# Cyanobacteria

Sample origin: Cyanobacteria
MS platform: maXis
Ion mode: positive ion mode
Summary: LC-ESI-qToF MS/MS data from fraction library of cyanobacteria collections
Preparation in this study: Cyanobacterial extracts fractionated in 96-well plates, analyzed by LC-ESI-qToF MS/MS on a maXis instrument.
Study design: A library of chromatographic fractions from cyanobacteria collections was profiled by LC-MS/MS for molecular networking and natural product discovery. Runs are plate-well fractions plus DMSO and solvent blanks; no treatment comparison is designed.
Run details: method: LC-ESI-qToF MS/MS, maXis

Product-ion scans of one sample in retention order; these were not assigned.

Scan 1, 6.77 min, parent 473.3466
[151.108,6]
[156.140,5]
[199.188,7]
[200.959,13]
[226.938,8]
[271.173,6]
[274.180,6]
[341.207,9]
[371.151,6]
[380.049,6]
[391.255,5]
[426.896,6]
[433.215,6]
[436.115,8]
[440.127,6]
[451.139,6]
[453.296,6]
[458.265,6]
[465.283,6]
[471.324,7]
[471.363,5]
[473.347,100]

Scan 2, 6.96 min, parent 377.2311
[97.024,9]
[97.065,36]
[98.064,11]
[147.035,6]
[158.964,5]
[165.080,6]
[195.010,7]
[195.948,5]
[197.118,10]
[198.997,6]
[248.163,7]
[267.185,6]
[269.245,5]
[328.873,6]
[331.851,6]
[345.235,5]
[354.902,6]
[374.267,7]
[374.297,9]
[375.255,5]
[377.229,100]

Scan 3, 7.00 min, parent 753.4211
[145.060,5]
[229.074,4]
[239.939,4]
[289.129,4]
[302.049,4]
[333.030,4]
[350.882,4]
[374.268,6]
[375.270,4]
[376.258,5]
[377.226,56]
[378.231,16]
[387.707,4]
[399.176,100]
[400.181,34]
[415.142,4]
[429.263,4]
[439.162,5]
[439.300,5]
[544.364,4]
[737.938,4]
[751.524,4]

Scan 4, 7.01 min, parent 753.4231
[133.980,9]
[210.156,20]
[226.952,12]
[267.208,10]
[295.116,9]
[309.697,12]
[349.174,9]
[350.190,12]
[362.930,11]
[377.230,83]
[378.226,10]
[379.223,11]
[381.179,10]
[399.179,100]
[400.181,43]
[401.182,9]
[402.168,10]
[422.949,10]
[476.295,10]
[479.105,9]
[684.228,10]
[753.414,10]

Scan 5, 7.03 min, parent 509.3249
[133.104,5]
[169.102,6]
[174.134,6]
[199.154,6]
[207.112,12]
[264.104,6]
[275.156,6]
[292.016,5]
[305.150,5]
[313.262,5]
[316.692,6]
[325.160,6]
[339.135,5]
[350.273,6]
[376.886,5]
[379.261,11]
[397.269,5]
[414.835,5]
[421.277,8]
[425.179,6]
[493.766,6]
[509.324,100]

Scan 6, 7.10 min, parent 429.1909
[98.107,3]
[130.074,4]
[160.104,3]
[164.148,2]
[205.073,2]
[211.111,2]
[226.947,8]
[235.145,3]
[281.168,2]
[283.166,3]
[299.137,3]
[317.145,3]
[329.202,2]
[334.117,3]
[349.182,3]
[376.128,2]
[380.002,3]
[409.299,3]
[410.665,3]
[426.344,2]
[427.179,4]
[429.187,100]

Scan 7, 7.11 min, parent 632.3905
[162.105,13]
[210.148,27]
[211.159,14]
[225.073,18]
[232.130,10]
[241.068,39]
[250.141,9]
[263.179,11]
[267.130,12]
[278.135,10]
[337.217,11]
[352.175,17]
[368.168,14]
[369.169,11]
[382.186,9]
[479.264,10]
[495.265,16]
[523.750,9]
[593.118,15]
[629.089,12]
[630.368,13]
[632.388,100]

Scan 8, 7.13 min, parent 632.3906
[138.128,6]
[154.048,3]
[210.149,19]
[211.155,3]
[226.951,4]
[232.132,4]
[241.068,10]
[254.094,5]
[255.083,3]
[261.198,3]
[278.124,4]
[352.173,3]
[368.167,14]
[369.175,6]
[378.183,3]
[422.116,3]
[431.923,3]
[490.276,4]
[495.266,6]
[496.273,3]
[629.090,4]
[632.388,100]

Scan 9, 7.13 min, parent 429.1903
[115.114,6]
[141.093,7]
[144.077,8]
[204.103,7]
[215.144,6]
[225.929,9]
[226.953,10]
[265.094,6]
[299.123,7]
[332.206,6]
[345.172,6]
[371.265,6]
[413.316,9]
[426.349,6]
[429.186,100]

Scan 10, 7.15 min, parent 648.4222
[210.149,4]
[211.153,2]
[232.132,2]
[238.106,2]
[239.085,3]
[262.142,15]
[263.147,2]
[294.172,2]
[321.243,2]
[362.194,15]
[363.198,2]
[366.193,2]
[394.219,14]
[395.220,1]
[474.290,1]
[475.289,2]
[489.293,4]
[490.292,1]
[521.320,2]
[522.327,2]
[617.391,2]
[648.419,100]

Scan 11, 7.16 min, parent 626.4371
[166.087,22]
[195.128,9]
[201.837,10]
[210.148,100]
[211.152,11]
[212.155,8]
[228.112,8]
[239.059,8]
[308.895,9]
[323.198,9]
[327.191,8]
[351.122,8]
[356.925,9]
[384.048,9]
[417.323,8]
[422.122,11]
[424.896,8]
[448.206,8]
[454.829,8]
[580.400,8]
[593.129,8]
[594.416,14]

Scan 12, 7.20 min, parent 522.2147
[156.155,9]
[184.087,13]
[200.133,9]
[226.946,9]
[347.142,9]
[387.042,11]
[413.251,9]
[482.837,8]
[483.335,7]
[499.234,9]
[507.500,8]
[519.319,10]
[519.356,9]
[519.823,8]
[520.209,8]
[520.261,7]
[520.587,8]
[522.212,100]

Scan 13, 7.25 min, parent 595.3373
[100.114,4]
[135.035,2]
[158.960,2]
[171.987,2]
[177.117,3]
[182.153,12]
[183.158,2]
[210.148,13]
[211.153,2]
[221.138,3]
[226.965,2]
[376.338,2]
[383.289,11]
[383.320,2]
[384.306,3]
[405.273,6]
[439.301,2]
[509.327,3]
[519.656,2]
[574.338,3]
[593.198,3]
[595.336,100]

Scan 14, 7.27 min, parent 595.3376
[100.115,6]
[107.966,5]
[159.013,2]
[182.156,9]
[183.150,3]
[196.130,3]
[198.114,4]
[210.147,12]
[211.148,6]
[226.948,3]
[298.181,3]
[305.139,3]
[314.147,3]
[383.295,6]
[385.238,3]
[385.297,3]
[405.275,6]
[406.273,3]
[488.236,3]
[515.292,3]
[592.859,3]
[595.335,100]

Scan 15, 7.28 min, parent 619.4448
[211.158,8]
[226.953,9]
[228.957,8]
[257.084,8]
[319.172,12]
[345.949,8]
[359.189,10]
[363.204,9]
[379.266,12]
[381.206,9]
[382.260,9]
[383.194,10]
[387.257,8]
[395.759,9]
[420.341,10]
[422.282,10]
[509.323,24]
[510.335,10]
[510.432,8]
[511.201,8]
[617.386,15]
[619.437,100]

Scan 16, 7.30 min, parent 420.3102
[151.110,2]
[158.115,1]
[158.960,2]
[199.120,2]
[228.987,2]
[239.154,2]
[261.175,2]
[295.872,2]
[299.753,1]
[312.188,2]
[321.245,2]
[358.865,1]
[359.887,2]
[374.266,12]
[375.268,2]
[376.990,1]
[383.198,1]
[384.836,2]
[387.770,1]
[404.117,1]
[418.310,2]
[420.307,100]

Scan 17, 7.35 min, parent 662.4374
[210.147,14]
[262.142,23]
[301.247,6]
[308.179,5]
[337.236,12]
[347.259,7]
[349.176,6]
[355.277,5]
[362.193,28]
[363.199,6]
[380.209,8]
[408.234,33]
[410.246,10]
[474.307,6]
[489.290,6]
[490.282,6]
[535.332,11]
[536.331,7]
[550.395,6]
[616.392,6]
[660.419,7]
[662.435,100]

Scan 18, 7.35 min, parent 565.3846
[125.102,10]
[141.051,20]
[158.962,8]
[168.097,26]
[178.081,8]
[196.102,8]
[200.164,8]
[220.928,9]
[248.100,7]
[250.146,22]
[263.157,7]
[264.129,9]
[268.156,13]
[277.170,9]
[318.032,10]
[361.248,8]
[373.227,8]
[416.197,9]
[451.270,8]
[509.335,8]
[519.337,8]
[565.379,100]

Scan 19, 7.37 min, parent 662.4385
[120.045,2]
[210.148,14]
[211.153,2]
[232.131,6]
[238.104,4]
[253.104,10]
[262.141,34]
[263.148,3]
[308.184,5]
[362.192,29]
[363.197,10]
[377.239,3]
[380.204,5]
[408.236,25]
[409.237,10]
[489.294,7]
[490.296,3]
[507.307,4]
[535.336,5]
[536.342,4]
[616.398,4]
[662.434,100]

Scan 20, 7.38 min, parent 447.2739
[121.024,8]
[152.048,9]
[164.081,7]
[179.112,9]
[181.120,7]
[191.073,8]
[208.077,7]
[209.109,9]
[226.959,9]
[236.129,7]
[243.122,8]
[247.101,17]
[265.068,7]
[280.090,7]
[308.877,8]
[330.688,8]
[341.249,8]
[342.246,8]
[429.276,7]
[431.261,7]
[444.352,14]
[447.275,100]

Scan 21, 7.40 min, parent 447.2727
[133.989,7]
[165.050,7]
[207.134,6]
[219.095,6]
[220.104,6]
[226.951,6]
[245.122,6]
[247.093,11]
[248.099,6]
[249.107,4]
[275.133,6]
[276.128,6]
[304.194,7]
[313.170,6]
[331.145,7]
[338.237,4]
[379.177,6]
[408.326,6]
[430.276,9]
[444.287,5]
[444.353,7]
[447.271,100]

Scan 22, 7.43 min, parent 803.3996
[236.159,5]
[304.955,5]
[319.224,6]
[337.232,17]
[373.820,4]
[382.190,4]
[413.192,100]
[414.192,15]
[415.206,9]
[434.761,4]
[455.113,4]
[461.303,4]
[486.065,4]
[491.301,4]
[493.235,4]
[493.347,4]
[532.174,4]
[584.258,5]
[616.386,4]
[632.385,4]
[663.421,5]
[758.232,4]

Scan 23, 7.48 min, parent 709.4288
[158.959,8]
[231.094,8]
[233.141,6]
[261.857,8]
[285.129,7]
[288.916,7]
[299.130,7]
[318.206,8]
[319.226,23]
[320.235,9]
[322.155,6]
[322.238,8]
[393.312,6]
[413.193,100]
[414.196,19]
[415.195,8]
[435.018,7]
[441.876,13]
[464.231,7]
[625.308,6]
[648.711,7]
[672.977,7]

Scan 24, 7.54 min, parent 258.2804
[119.094,7]
[139.113,6]
[141.163,6]
[158.068,6]
[178.987,6]
[188.876,5]
[188.986,7]
[193.087,8]
[202.163,7]
[220.969,6]
[224.170,6]
[229.129,7]
[233.102,8]
[237.048,6]
[238.048,6]
[238.269,6]
[241.960,7]
[256.263,27]
[256.304,8]
[258.279,100]

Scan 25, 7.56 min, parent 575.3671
[182.155,15]
[183.159,6]
[186.148,5]
[210.146,9]
[211.152,5]
[226.952,8]
[262.176,5]
[263.121,5]
[319.222,5]
[338.245,5]
[340.187,6]
[340.782,5]
[389.882,5]
[405.269,6]
[407.285,6]
[413.194,19]
[437.875,5]
[463.293,7]
[508.271,6]
[532.156,5]
[573.349,14]
[575.365,100]

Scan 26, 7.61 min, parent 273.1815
[97.070,4]
[116.983,5]
[137.015,6]
[158.046,5]
[183.167,6]
[212.205,12]
[213.210,5]
[229.218,12]
[230.222,20]
[231.226,10]
[232.225,3]
[235.032,4]
[245.066,4]
[248.201,5]
[248.228,8]
[253.193,4]
[273.180,100]

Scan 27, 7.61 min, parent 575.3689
[100.113,7]
[182.153,10]
[210.148,8]
[211.164,4]
[232.132,8]
[263.131,5]
[267.164,10]
[273.177,11]
[285.171,15]
[286.172,6]
[323.251,11]
[377.187,4]
[405.271,7]
[406.282,5]
[407.286,4]
[448.994,4]
[495.370,12]
[513.381,6]
[531.401,4]
[534.344,4]
[573.354,6]
[575.367,100]

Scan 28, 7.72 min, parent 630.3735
[126.059,6]
[152.039,7]
[165.092,6]
[166.080,7]
[168.099,6]
[176.064,6]
[210.152,11]
[211.155,7]
[226.956,6]
[232.130,9]
[250.141,12]
[276.125,7]
[276.161,10]
[299.199,6]
[376.170,41]
[377.176,19]
[377.231,12]
[378.242,6]
[447.275,6]
[461.295,8]
[479.346,11]
[630.372,100]

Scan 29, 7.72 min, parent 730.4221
[138.052,6]
[184.071,7]
[185.071,6]
[209.210,7]
[247.258,7]
[262.138,14]
[294.942,8]
[308.187,9]
[362.189,10]
[380.200,10]
[408.242,12]
[409.159,11]
[409.242,7]
[489.294,8]
[507.299,7]
[535.342,9]
[560.334,7]
[617.405,12]
[662.434,100]
[663.436,38]
[664.438,11]
[666.821,6]

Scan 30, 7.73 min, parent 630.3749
[138.124,4]
[152.033,5]
[156.139,5]
[158.967,4]
[168.099,5]
[204.129,4]
[210.152,14]
[212.090,4]
[226.950,5]
[232.130,16]
[252.083,8]
[258.114,5]
[276.119,5]
[328.175,7]
[358.189,4]
[376.175,38]
[377.172,10]
[379.191,4]
[503.275,7]
[532.378,5]
[628.387,4]
[630.373,100]
